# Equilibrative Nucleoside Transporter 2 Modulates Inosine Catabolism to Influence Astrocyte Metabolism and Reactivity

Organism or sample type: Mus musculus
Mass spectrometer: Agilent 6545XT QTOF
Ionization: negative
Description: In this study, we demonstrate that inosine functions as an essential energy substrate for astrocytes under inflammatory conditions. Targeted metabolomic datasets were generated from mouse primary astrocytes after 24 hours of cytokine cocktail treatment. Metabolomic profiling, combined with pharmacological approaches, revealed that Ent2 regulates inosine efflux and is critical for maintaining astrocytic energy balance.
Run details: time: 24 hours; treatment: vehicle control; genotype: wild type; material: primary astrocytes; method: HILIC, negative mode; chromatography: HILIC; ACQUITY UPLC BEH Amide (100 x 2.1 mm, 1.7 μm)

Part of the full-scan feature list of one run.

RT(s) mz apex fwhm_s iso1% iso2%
63 102.0 4.3e2 11 - -
64 338.8 6.0e2 13 - -
67 320.8 7.4e2 20 - -
68 322.8 8.3e2 19 - -
73 215.9 2.1e3 5 - -
73 200.9 5.2e2 5 - -
73 220.9 1.6e4 5 - -
73 222.9 8.5e3 5 - -
73 217.9 1.5e3 5 - -
73 198.9 1.0e3 5 - -
74 201.0 6.0e2 5 - -
74 67.0 6.4e3 5 - -
74 236.9 1.8e3 5 - -
74 224.9 1.1e3 5 - -
75 98.9 2.6e6 5 0 30
75 83.0 1.6e5 5 - -
75 85.0 3.9e4 5 - -
75 69.0 2.3e3 5 - -
75 238.9 1.3e3 5 - -
75 103.0 2.7e3 5 - -
76 114.0 8.4e3 3 - -
76 249.0 1.7e3 11 - -
76 62.0 5.7e3 4 - -
76 255.2 5.3e3 3 19 -
76 283.3 3.4e3 4 17 -
76 77.0 3.1e3 5 - -
76 183.9 1.0e3 3 - -
76 59.0 9.4e2 5 - -
76 141.0 9.2e2 5 - -
76 57.0 6.1e2 4 - -
77 229.0 7.2e3 2 - -
77 344.0 3.9e3 2 - -
77 227.2 6.6e2 2 - -
77 239.0 6.0e2 4 - -
77 143.1 4.4e3 1 - -
77 199.2 2.3e3 2 - -
78 500.3 4.7e3 2 - -
78 134.0 1.1e3 2 - -
81 238.9 4.0e2 6 - -
87 78.9 1.0e3 6 - -
88 80.9 1.0e3 5 - -
88 229.0 2.4e3 5 - -
89 344.0 1.4e3 7 - -
90 72.0 5.5e2 8 - -
91 80.0 6.8e2 7 - -
91 239.0 1.6e4 6 5 6
91 208.0 4.5e2 6 - -
92 124.0 2.6e3 7 - -
92 148.0 4.1e2 5 - -
97 339.0 5.0e2 12 - -
103 134.0 2.9e3 9 - -
104 77.0 4.7e2 36 - -
104 141.0 1.2e3 17 - -
105 59.0 7.4e2 17 - -
108 112.1 6.4e2 10 - -
109 121.0 1.5e3 31 - -
110 201.0 4.3e2 35 - -
110 135.0 7.3e2 3 - -
111 198.0 4.2e3 3 - -
113 160.8 7.3e2 2 - -
113 95.0 3.9e2 2 - -
113 92.9 2.0e3 3 - -
113 189.0 1.1e3 2 - -
113 135.0 1.0e3 2 - -
113 94.9 1.0e3 3 - -
113 146.0 8.8e2 2 - -
113 162.8 6.1e2 2 - -
113 88.0 5.9e2 7 - -
113 190.0 4.1e2 2 - -
114 198.0 1.1e4 3 8 -
114 258.9 3.8e3 2 16 -
114 200.0 3.3e3 3 - -
114 234.0 9.7e2 2 - -
114 257.9 8.0e2 2 - -
114 181.0 6.1e2 5 - -
114 233.0 5.1e2 2 - -
114 199.0 1.6e3 2 - -
115 97.0 1.4e3 10 - -
117 99.0 4.9e2 7 - -
124 199.0 8.4e2 4 - -
126 258.9 3.9e3 4 16 10
126 203.0 4.9e2 3 - -
127 257.9 7.9e2 5 - -
127 83.0 1.2e4 8 - -
127 85.0 3.3e3 11 - -
127 92.9 1.9e3 9 - -
127 94.9 1.2e3 10 - -
127 232.9 6.0e2 6 - -
127 130.9 5.2e2 2 - -
128 98.9 1.9e5 36 - -
128 100.9 4.4e4 36 - -
129 162.8 8.5e2 7 - -
130 160.8 7.8e2 8 - -
130 157.0 7.6e2 6 - -
130 100.0 4.1e2 6 - -
133 164.1 6.1e2 6 - -
134 67.0 5.6e2 40 - -
136 89.0 1.1e3 5 - -
139 355.1 5.2e2 10 - -
142 260.1 4.0e3 4 10 -
142 216.1 1.8e3 4 - -
142 130.1 1.4e3 16 - -
142 159.1 1.4e3 4 - -
143 329.1 4.2e2 3 - -
144 218.1 1.1e3 5 - -
145 65.0 4.2e2 3 - -
147 173.0 6.8e2 10 - -
147 141.0 8.2e2 7 - -
147 154.9 5.1e2 22 - -
147 59.0 4.2e2 22 - -
148 72.0 8.8e2 7 - -
150 453.0 7.1e2 4 - -
150 199.0 6.6e2 5 - -
150 153.0 6.2e2 3 - -
150 214.0 8.7e4 3 5 22
150 197.0 2.4e3 4 - -
150 451.0 1.0e3 4 - -
150 134.1 9.3e2 4 - -
150 140.0 6.9e2 4 - -
150 89.0 5.0e2 6 - -
150 236.0 4.4e2 10 - -
151 117.0 1.3e3 4 - -
151 127.0 4.9e2 3 - -
153 151.0 3.7e3 4 - -
153 148.0 2.0e3 3 - -
153 328.0 1.8e3 3 - -
154 219.0 2.4e3 3 - -
154 334.1 1.9e3 3 - -
154 141.1 4.4e2 2 - -
154 212.0 8.5e2 3 - -
155 237.1 3.1e3 2 - -
156 128.0 7.3e3 3 - -
156 146.0 4.7e2 3 - -
156 84.0 4.1e2 3 - -
159 121.0 3.9e3 48 - -
159 77.0 2.0e3 55 - -
162 77.0 1.5e3 45 - -
162 165.0 1.2e3 22 - -
162 122.0 4.6e2 17 - -
162 190.0 4.4e2 40 - -
162 126.0 1.1e3 9 - -
163 124.0 3.1e4 3 - -
163 249.0 1.4e3 7 - -
165 146.0 1.1e3 18 - -
169 271.0 2.0e3 11 - -
172 95.0 7.2e2 39 - -
172 126.0 1.1e3 3 - -
173 124.0 4.0e4 6 - -
173 352.1 2.1e3 2 - -
173 141.0 5.6e2 6 - -
173 59.0 8.5e2 3 - -
173 206.0 4.5e2 3 - -
176 180.1 6.4e2 10 - -
177 116.1 7.2e2 12 - -
177 173.0 5.1e2 16 - -
180 124.0 5.6e4 3 - -
180 271.0 1.8e3 11 - -
180 237.1 7.6e2 4 - -
181 128.0 2.7e3 5 - -
183 124.0 9.7e4 3 2 2
183 249.0 3.1e3 4 - -
183 82.0 1.3e3 5 - -
183 80.0 3.4e4 5 - -
187 173.0 5.6e2 11 - -
188 217.0 1.5e3 15 - -
188 201.0 1.2e3 15 - -
189 249.0 1.6e3 70 - -
190 114.1 8.7e2 12 - -
190 181.1 8.6e2 7 - -
194 173.0 1.3e3 10 - -
195 154.9 8.0e2 11 - -
195 67.0 4.3e2 12 - -
195 135.0 6.6e2 10 - -
198 119.0 4.1e3 2 - -
198 141.0 2.6e3 4 - -
198 294.9 1.1e3 3 - -
198 159.0 5.0e2 4 - -
199 392.9 1.8e3 4 - -
199 115.0 1.1e3 5 - -
199 394.9 5.4e2 3 - -
199 492.9 4.9e2 4 - -
199 742.8 4.7e2 2 - -
199 840.7 4.1e2 2 - -
200 506.9 3.3e3 6 9 -
200 310.9 2.3e3 8 - -
200 490.9 1.3e3 5 - -
200 410.9 8.2e2 9 - -
200 408.9 3.5e3 8 - -
200 588.8 2.9e3 7 - -
200 590.8 1.1e3 8 - -
200 508.9 1.0e3 8 - -
201 688.8 2.1e3 9 - -
201 786.8 2.0e3 10 16 25
201 686.8 4.7e3 10 10 -
201 784.8 3.7e3 11 13 -
201 982.7 2.2e3 15 - -
201 940.8 2.0e3 2 - -
201 604.9 1.9e3 11 - -
201 606.9 7.2e2 12 - -
201 981.7 6.6e2 14 - -
201 1082.7 4.0e2 8 - -
202 884.8 1.7e3 15 - -
202 984.7 6.2e2 10 - -
202 882.8 2.4e3 17 26 -
203 1078.7 1.2e3 15 34 -
203 886.8 4.7e2 19 - -
204 1176.7 6.3e2 17 - -
204 983.7 4.9e2 16 - -
205 158.0 9.1e3 26 - -
205 980.7 2.8e3 18 - -
205 1080.7 1.1e3 13 - -
205 1178.7 6.0e2 16 - -
205 355.9 8.5e2 24 - -
205 1276.7 4.4e2 19 - -
206 650.9 1.6e3 22 - -
206 157.0 3.7e5 26 - -
206 59.0 1.7e5 32 - -
206 648.9 1.5e4 22 - -
206 990.8 4.2e2 18 - -
207 646.9 4.7e4 22 7 -
207 159.0 1.5e4 26 - -
207 746.8 1.2e4 21 - -
207 748.8 1.6e3 22 17 -
207 744.8 3.1e4 21 8 -
207 255.0 2.4e4 25 - -
207 61.0 4.6e2 31 - -
210 842.8 1.6e4 21 - -
210 257.0 2.4e3 25 - -
210 1235.7 6.1e2 17 - -
211 942.8 4.1e3 20 - -
211 844.8 7.6e3 21 - -
212 451.9 4.7e3 24 - -
212 1040.8 2.1e3 20 - -
212 941.8 1.2e3 21 - -
213 549.9 3.0e3 23 - -
213 1234.7 6.3e2 19 - -
213 1038.8 2.8e3 20 34 -
214 944.8 8.0e2 21 - -
214 1041.8 6.1e2 21 85 -
214 843.8 1.8e3 22 - -
214 1334.7 5.8e2 17 - -
214 1186.7 4.4e2 17 - -
215 452.9 1.8e4 24 - -
215 353.9 4.2e3 24 - -
215 1284.7 4.2e2 15 - -
215 940.8 6.4e3 20 - -
215 943.8 6.4e2 24 - -
215 1089.8 4.1e2 16 - -
216 454.9 1.2e3 24 - -
216 1136.8 9.1e2 19 67 -
216 356.9 6.3e2 24 - -
216 160.0 6.3e2 26 - -
216 846.8 1.3e3 22 - -
216 1138.8 9.8e2 17 - -
217 845.8 1.1e3 21 - -
217 1187.7 4.5e2 16 - -
217 1333.7 4.2e2 14 - -
218 1088.8 4.3e2 16 - -
218 453.9 1.2e3 24 - -
219 450.9 9.5e4 24 - -
219 548.9 4.4e4 24 - -
219 354.9 1.3e4 24 - -
219 550.9 1.1e4 24 - -
219 256.0 1.1e3 25 - -
219 352.9 9.8e4 24 - -
219 1236.7 9.7e2 17 45 -
220 552.9 1.0e3 24 - -
220 1285.7 4.1e2 16 - -
220 60.0 2.2e3 31 - -
221 88.0 8.2e2 8 - -
224 964.8 4.3e2 2 - -
224 826.9 4.9e3 3 10 -
224 924.8 1.8e3 3 - -
224 1022.8 7.5e2 4 - -
225 434.9 2.9e4 2 5 14
225 337.0 2.7e4 2 5 8
225 532.9 1.4e4 3 7 18
225 630.9 1.1e4 3 7 24
225 728.9 7.2e3 3 10 -
225 1024.8 5.9e2 5 - -
225 670.8 4.1e2 2 - -
225 419.0 3.1e4 2 - -
225 239.0 1.7e4 2 4 5
225 516.9 1.4e4 2 - -
225 614.9 9.9e3 2 - -
225 712.9 6.2e3 1 - -
225 810.9 3.8e3 1 - -
225 421.0 2.7e3 2 - -
225 812.9 1.2e3 2 - -
226 321.0 4.1e4 2 4 3
226 501.0 2.0e4 2 - -
226 583.0 1.7e4 2 7 8
226 681.0 1.1e4 1 - -
226 599.0 1.0e4 2 - -
226 763.0 7.4e3 2 - -
226 778.9 5.9e3 2 - -
226 403.0 5.8e4 2 4 3
226 485.0 3.8e4 3 7 4
226 665.0 1.9e4 2 10 8
226 747.0 1.4e4 2 10 -
226 927.0 2.0e3 2 - -
226 1008.9 1.0e3 3 - -
227 141.0 7.8e5 6 2 -
227 223.0 8.3e4 5 3 1
227 567.0 3.2e4 4 8 5
227 829.0 6.3e3 2 15 11
227 911.0 2.6e3 3 21 -
227 993.0 1.7e3 4 28 -
227 1075.0 7.3e2 3 - -
227 305.0 1.9e5 4 4 1
227 649.0 4.0e4 4 10 5
227 731.0 2.9e4 4 11 5
227 345.0 1.6e3 3 - -
227 1157.0 4.5e2 2 - -
227 1083.0 4.0e2 2 - -
228 387.0 2.5e5 4 5 1
228 551.0 7.7e4 3 8 -
228 813.0 1.2e4 3 14 6
228 895.0 5.0e3 3 17 8
228 977.0 2.9e3 3 25 -
228 1059.0 1.2e3 3 37 -
228 1141.0 5.8e2 2 - -
228 1001.0 5.8e2 3 - -
228 1018.0 4.9e2 2 - -
228 469.0 1.3e5 3 6 1
228 633.0 6.5e4 3 8 2
228 715.0 4.5e4 2 11 2
228 797.0 1.4e4 2 12 -
228 879.0 4.2e3 2 16 -
228 961.0 2.3e3 2 - -
228 1043.0 7.0e2 2 - -
228 985.0 6.3e2 2 - -
228 1223.0 4.8e2 2 - -
228 1067.0 4.2e2 2 - -
229 575.0 1.8e3 3 - -
229 657.0 1.6e3 3 - -
229 837.0 1.1e3 4 - -
229 739.0 1.1e3 3 - -
229 821.0 8.7e2 3 - -
229 919.0 7.1e2 3 - -
229 903.0 5.3e2 2 - -
229 97.0 4.5e2 7 - -
229 411.0 2.9e3 4 - -
229 755.0 1.4e3 4 - -
229 493.0 1.4e3 4 - -
229 673.0 1.3e3 4 - -
229 427.0 9.1e2 5 - -
229 509.0 6.7e2 4 - -
229 934.9 6.3e2 4 - -
229 1016.9 4.7e2 3 - -
230 329.0 2.7e3 5 - -
230 345.0 2.7e3 3 - -
230 591.0 1.7e3 5 - -
230 509.0 9.9e2 4 - -
230 770.9 9.4e2 3 - -
230 852.9 8.7e2 4 - -
230 525.0 4.9e2 3 - -
230 427.0 1.2e3 4 - -
230 181.0 1.1e3 5 - -
230 606.9 1.0e3 3 - -
230 786.9 5.7e2 2 - -
230 443.0 4.7e2 2 - -
231 99.0 1.7e3 6 - -
231 247.0 1.1e3 5 - -
231 361.0 1.0e3 3 - -
231 524.9 6.6e2 4 - -
231 337.0 6.6e2 4 - -
231 622.9 6.0e2 4 - -
231 704.9 4.9e2 2 - -
231 376.9 4.9e2 10 - -
232 345.0 1.1e3 5 - -
232 442.9 6.3e2 5 - -
232 263.0 8.6e2 7 - -
232 540.9 4.2e2 4 - -
232 279.0 4.1e2 2 - -
233 157.0 5.4e3 7 - -
233 217.0 4.6e2 43 - -
234 360.9 8.8e2 6 - -
234 119.0 5.8e3 3 6 -
234 221.0 9.5e2 2 - -
235 596.0 4.5e2 2 - -
235 278.9 4.6e2 12 - -
238 85.0 8.0e2 10 - -
238 128.0 4.3e2 5 - -
239 83.0 2.5e3 10 - -
239 127.1 9.8e2 6 - -
240 198.0 3.9e3 5 11 -
240 101.1 4.3e2 3 - -
240 145.1 5.6e3 7 - -
241 167.0 5.1e2 6 - -
241 183.0 4.8e2 5 - -
244 104.0 1.6e3 8 - -
244 74.0 6.0e2 16 - -
246 87.0 4.3e2 6 - -
247 61.0 5.3e2 20 - -
248 242.1 9.0e3 5 7 -
248 316.1 3.9e3 5 11 -
248 171.0 5.7e2 5 - -
249 99.0 7.0e2 3 - -
252 167.0 4.5e2 2 - -
